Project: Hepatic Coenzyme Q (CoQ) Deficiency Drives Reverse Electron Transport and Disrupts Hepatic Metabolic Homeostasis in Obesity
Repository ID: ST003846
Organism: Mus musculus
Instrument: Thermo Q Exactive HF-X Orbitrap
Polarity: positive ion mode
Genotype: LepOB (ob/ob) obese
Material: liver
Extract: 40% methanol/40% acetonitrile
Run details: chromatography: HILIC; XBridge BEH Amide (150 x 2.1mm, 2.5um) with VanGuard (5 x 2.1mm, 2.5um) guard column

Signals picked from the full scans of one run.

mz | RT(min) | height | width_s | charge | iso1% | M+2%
144.033 | 2.17 | 2.0e4 | 92 | - | - | -
280.926 | 2.17 | 1.9e4 | 14 | - | - | -
140.033 | 2.17 | 1.8e4 | 11 | - | - | -
460.963 | 2.17 | 1.7e4 | 16 | - | - | -
204.994 | 2.17 | 1.6e4 | 12 | - | - | -
178.961 | 2.17 | 1.5e4 | 12 | - | - | -
321.952 | 2.17 | 1.5e4 | 11 | - | - | -
136.074 | 2.17 | 1.5e4 | 10 | - | - | -
162.969 | 2.17 | 1.5e4 | 39 | - | - | -
280.202 | 2.20 | 5.0e4 | 8 | - | - | -
268.893 | 2.20 | 4.9e4 | 30 | - | - | -
274.910 | 2.20 | 2.8e4 | 15 | - | - | -
236.917 | 2.20 | 2.4e4 | 22 | - | - | -
344.880 | 2.20 | 2.0e4 | 13 | - | - | -
120.982 | 2.20 | 1.7e4 | 10 | - | - | -
279.942 | 2.20 | 1.4e4 | 11 | - | - | -
416.111 | 2.22 | 1.3e5 | 7 | - | - | -
201.027 | 2.22 | 4.3e4 | 55 | - | - | -
418.108 | 2.22 | 3.7e4 | 7 | - | - | -
188.176 | 2.22 | 2.2e4 | 37 | - | - | -
168.150 | 2.22 | 1.8e4 | 39 | - | - | -
177.981 | 2.22 | 1.6e4 | 18 | - | - | -
343.004 | 2.22 | 1.6e4 | 22 | - | - | -
255.075 | 2.22 | 1.4e4 | 25 | - | - | -
154.098 | 2.24 | 1.3e5 | 7 | - | - | -
139.123 | 2.24 | 4.5e4 | 211 | - | - | -
148.982 | 2.24 | 3.3e4 | 7 | - | - | -
202.004 | 2.24 | 2.5e4 | 6 | - | - | -
163.123 | 2.24 | 1.6e4 | 54 | - | - | -
321.131 | 2.26 | 8.5e4 | 48 | 1 | 15 | -
140.013 | 2.26 | 7.7e4 | 5 | - | - | -
262.993 | 2.26 | 7.4e4 | 8 | - | - | -
204.951 | 2.26 | 5.7e4 | 8 | - | - | -
172.040 | 2.26 | 5.6e4 | 6 | - | - | -
218.007 | 2.26 | 3.0e4 | 5 | - | - | -
81.045 | 2.26 | 2.8e4 | 8 | - | - | -
399.000 | 2.26 | 2.4e4 | 5 | - | - | -
86.061 | 2.26 | 2.1e4 | 14 | - | - | -
115.123 | 2.26 | 1.9e4 | 47 | - | - | -
306.160 | 2.29 | 1.7e5 | 97 | - | - | -
458.095 | 2.29 | 1.3e5 | 8 | 1 | 21 | 36
159.019 | 2.29 | 1.2e5 | 5 | - | - | -
393.209 | 2.29 | 9.3e4 | 94 | - | - | -
180.990 | 2.29 | 9.2e4 | 8 | - | - | -
138.979 | 2.29 | 5.4e4 | 8 | - | - | -
181.001 | 2.29 | 4.8e4 | 5 | - | - | -
121.072 | 2.29 | 4.7e4 | 5 | - | - | -
184.057 | 2.29 | 4.6e4 | 5 | - | - | -
365.157 | 2.29 | 4.4e4 | 42 | - | - | -
316.997 | 2.29 | 4.2e4 | 7 | - | - | -
534.082 | 2.29 | 2.9e4 | 5 | - | - | -
305.942 | 2.29 | 2.9e4 | 21 | - | - | -
512.100 | 2.29 | 2.4e4 | 7 | - | - | -
161.041 | 2.29 | 1.8e4 | 5 | - | - | -
409.183 | 2.29 | 1.5e4 | 19 | - | - | -
252.079 | 2.31 | 1.6e5 | 10 | 1 | 15 | 32
324.846 | 2.31 | 6.9e4 | 28 | - | - | -
218.139 | 2.31 | 4.3e4 | 9 | - | - | -
152.949 | 2.31 | 3.8e4 | 21 | - | - | -
220.982 | 2.31 | 3.6e4 | 8 | - | - | -
303.945 | 2.31 | 3.1e4 | 19 | - | - | -
323.014 | 2.31 | 1.9e4 | 5 | - | - | -
320.930 | 2.31 | 1.5e4 | 7 | - | - | -
233.079 | 2.33 | 1.2e5 | 50 | - | - | -
185.959 | 2.33 | 7.1e4 | 52 | - | - | -
322.848 | 2.33 | 5.7e4 | 27 | - | - | -
144.928 | 2.33 | 4.0e4 | 38 | - | - | -
326.844 | 2.33 | 2.8e4 | 32 | - | - | -
241.050 | 2.33 | 2.8e4 | 140 | - | - | -
413.266 | 2.33 | 2.6e4 | 41 | - | - | -
102.969 | 2.33 | 2.5e4 | 137 | - | - | -
181.974 | 2.33 | 2.5e4 | 32 | - | - | -
278.938 | 2.33 | 1.4e4 | 15 | - | - | -
267.968 | 2.35 | 1.3e5 | 10 | - | - | -
254.071 | 2.35 | 1.1e5 | 36 | - | - | -
269.966 | 2.35 | 1.0e5 | 10 | - | - | -
274.941 | 2.35 | 5.9e4 | 25 | - | - | -
168.946 | 2.35 | 5.9e4 | 11 | - | - | -
252.940 | 2.35 | 5.0e4 | 10 | - | - | -
182.026 | 2.35 | 2.2e4 | 17 | - | - | -
271.964 | 2.35 | 2.1e4 | 18 | - | - | -
166.054 | 2.35 | 2.0e4 | 49 | - | - | -
145.014 | 2.35 | 1.8e4 | 27 | - | - | -
120.982 | 2.35 | 1.7e4 | 9 | - | - | -
138.993 | 2.35 | 1.6e4 | 9 | - | - | -
241.156 | 2.35 | 1.4e4 | 49 | - | - | -
162.009 | 2.38 | 1.5e5 | 10 | - | - | -
430.127 | 2.38 | 1.0e5 | 7 | 1 | 18 | 26
237.911 | 2.38 | 1.0e5 | 29 | 1 | 14 | -
164.007 | 2.38 | 6.6e4 | 10 | - | - | -
250.941 | 2.38 | 6.4e4 | 10 | - | - | -
286.943 | 2.38 | 6.0e4 | 12 | - | - | -
210.899 | 2.38 | 5.9e4 | 27 | - | - | -
276.940 | 2.38 | 5.9e4 | 24 | - | - | -
296.957 | 2.38 | 5.4e4 | 16 | - | - | -
212.897 | 2.38 | 5.2e4 | 28 | - | - | -
242.054 | 2.38 | 2.4e4 | 28 | - | - | -
162.993 | 2.38 | 2.0e4 | 25 | - | - | -
220.895 | 2.38 | 1.8e4 | 30 | - | - | -
265.887 | 2.38 | 1.7e4 | 6 | - | - | -
299.970 | 2.38 | 1.7e4 | 17 | - | - | -
154.947 | 2.38 | 1.6e4 | 18 | - | - | -
294.974 | 2.38 | 1.5e4 | 7 | - | - | -
250.949 | 2.38 | 1.4e4 | 7 | - | - | -
204.940 | 2.40 | 1.2e5 | 12 | - | - | -
162.929 | 2.40 | 6.1e4 | 11 | - | - | -
310.904 | 2.40 | 3.8e4 | 11 | - | - | -
145.979 | 2.40 | 3.4e4 | 41 | - | - | -
192.888 | 2.40 | 2.8e4 | 11 | - | - | -
378.960 | 2.40 | 2.8e4 | 12 | - | - | -
320.918 | 2.40 | 2.5e4 | 10 | - | - | -
281.952 | 2.40 | 2.0e4 | 38 | - | - | -
172.944 | 2.40 | 2.0e4 | 7 | - | - | -
137.984 | 2.40 | 1.9e4 | 9 | - | - | -
280.926 | 2.40 | 1.6e4 | 10 | - | - | -
278.908 | 2.40 | 1.6e4 | 7 | - | - | -
377.849 | 2.40 | 1.5e4 | 6 | - | - | -
238.063 | 2.43 | 5.3e4 | 10 | - | - | -
288.916 | 2.43 | 3.7e4 | 9 | - | - | -
286.918 | 2.43 | 3.4e4 | 9 | - | - | -
259.907 | 2.43 | 1.6e4 | 7 | - | - | -
261.905 | 2.43 | 1.6e4 | 6 | - | - | -
177.981 | 2.45 | 1.8e4 | 118 | - | - | -
240.060 | 2.45 | 1.7e4 | 11 | - | - | -
220.888 | 2.48 | 2.2e4 | 8 | - | - | -
196.927 | 2.50 | 3.7e4 | 9 | - | - | -
262.898 | 2.50 | 2.3e4 | 8 | - | - | -
129.053 | 2.50 | 2.2e4 | 17 | - | - | -
204.058 | 2.50 | 2.2e4 | 25 | - | - | -
278.930 | 2.50 | 1.8e4 | 8 | - | - | -
244.043 | 2.50 | 1.6e4 | 19 | - | - | -
139.972 | 2.50 | 1.6e4 | 26 | - | - | -
154.134 | 2.50 | 1.5e4 | 33 | - | - | -
339.971 | 2.50 | 1.4e4 | 22 | - | - | -
393.298 | 2.52 | 3.0e4 | 65 | - | - | -
188.092 | 2.52 | 2.9e4 | 8 | - | - | -
155.950 | 2.52 | 2.2e4 | 12 | - | - | -
222.114 | 2.52 | 1.9e4 | 5 | - | - | -
238.854 | 2.52 | 1.8e4 | 5 | - | - | -
194.079 | 2.52 | 1.7e4 | 28 | - | - | -
240.934 | 2.52 | 1.6e4 | 16 | - | - | -
247.043 | 2.54 | 1.3e5 | 12 | - | - | -
148.043 | 2.54 | 7.9e4 | 8 | - | - | -
380.256 | 2.54 | 2.6e4 | 7 | - | - | -
256.821 | 2.54 | 1.9e4 | 18 | - | - | -
215.126 | 2.54 | 1.8e4 | 33 | - | - | -
114.924 | 2.54 | 1.7e4 | 12 | - | - | -
156.934 | 2.56 | 4.3e4 | 25 | - | - | -
189.053 | 2.56 | 3.9e4 | 50 | - | - | -
196.155 | 2.56 | 2.8e4 | 8 | - | - | -
214.893 | 2.56 | 2.7e4 | 18 | - | - | -
330.137 | 2.56 | 2.3e4 | 25 | - | - | -
269.096 | 2.56 | 2.2e4 | 7 | - | - | -
422.098 | 2.56 | 2.0e4 | 6 | - | - | -
137.059 | 2.56 | 1.9e4 | 7 | - | - | -
216.890 | 2.56 | 1.7e4 | 11 | - | - | -
269.101 | 2.58 | 8.6e4 | 7 | - | - | -
159.016 | 2.58 | 6.4e4 | 145 | 1 | 16 | -
191.023 | 2.58 | 5.6e4 | 7 | - | - | -
196.865 | 2.58 | 2.8e4 | 19 | - | - | -
300.126 | 2.58 | 2.8e4 | 29 | - | - | -
290.086 | 2.58 | 2.6e4 | 6 | - | - | -
198.862 | 2.58 | 2.2e4 | 19 | - | - | -
150.113 | 2.58 | 2.0e4 | 9 | - | - | -
170.129 | 2.58 | 1.9e4 | 103 | - | - | -
224.937 | 2.58 | 1.5e4 | 6 | - | - | -
140.904 | 2.58 | 1.5e4 | 18 | - | - | -
306.765 | 2.61 | 3.4e4 | 17 | - | - | -
310.759 | 2.61 | 3.1e4 | 18 | - | - | -
138.907 | 2.61 | 2.8e4 | 14 | - | - | -
196.083 | 2.61 | 2.6e4 | 10 | - | - | -
117.114 | 2.61 | 2.0e4 | 11 | - | - | -
182.026 | 2.61 | 1.9e4 | 19 | - | - | -
152.071 | 2.63 | 8.2e4 | 19 | - | - | -
82.946 | 2.63 | 7.3e4 | 22 | - | - | -
304.212 | 2.63 | 6.1e4 | 7 | - | - | -
222.112 | 2.63 | 4.7e4 | 18 | - | - | -
97.077 | 2.63 | 3.3e4 | 144 | - | - | -
112.051 | 2.63 | 2.6e4 | 5 | - | - | -
366.721 | 2.63 | 2.6e4 | 17 | - | - | -
158.931 | 2.63 | 1.6e4 | 21 | - | - | -
166.073 | 2.65 | 1.3e5 | 5 | - | - | -
250.804 | 2.65 | 8.0e4 | 17 | - | - | -
248.807 | 2.65 | 6.1e4 | 17 | - | - | -
308.762 | 2.65 | 5.7e4 | 18 | - | - | -
136.048 | 2.65 | 3.7e4 | 7 | - | - | -
258.170 | 2.65 | 3.3e4 | 8 | - | - | -
155.070 | 2.65 | 2.5e4 | 18 | - | - | -
104.071 | 2.65 | 2.3e4 | 21 | - | - | -
243.134 | 2.65 | 2.3e4 | 7 | - | - | -
210.061 | 2.65 | 2.2e4 | 9 | - | - | -
199.958 | 2.65 | 2.0e4 | 24 | - | - | -
172.097 | 2.65 | 1.7e4 | 21 | - | - | -
173.916 | 2.68 | 1.8e5 | 14 | - | - | -
113.035 | 2.68 | 1.5e5 | 5 | - | - | -
280.154 | 2.68 | 1.4e5 | 7 | 1 | 19 | -
175.913 | 2.68 | 1.2e5 | 14 | - | - | -
122.082 | 2.68 | 1.2e5 | 21 | - | - | -
197.961 | 2.68 | 6.6e4 | 24 | - | - | -
192.050 | 2.68 | 4.6e4 | 11 | - | - | -
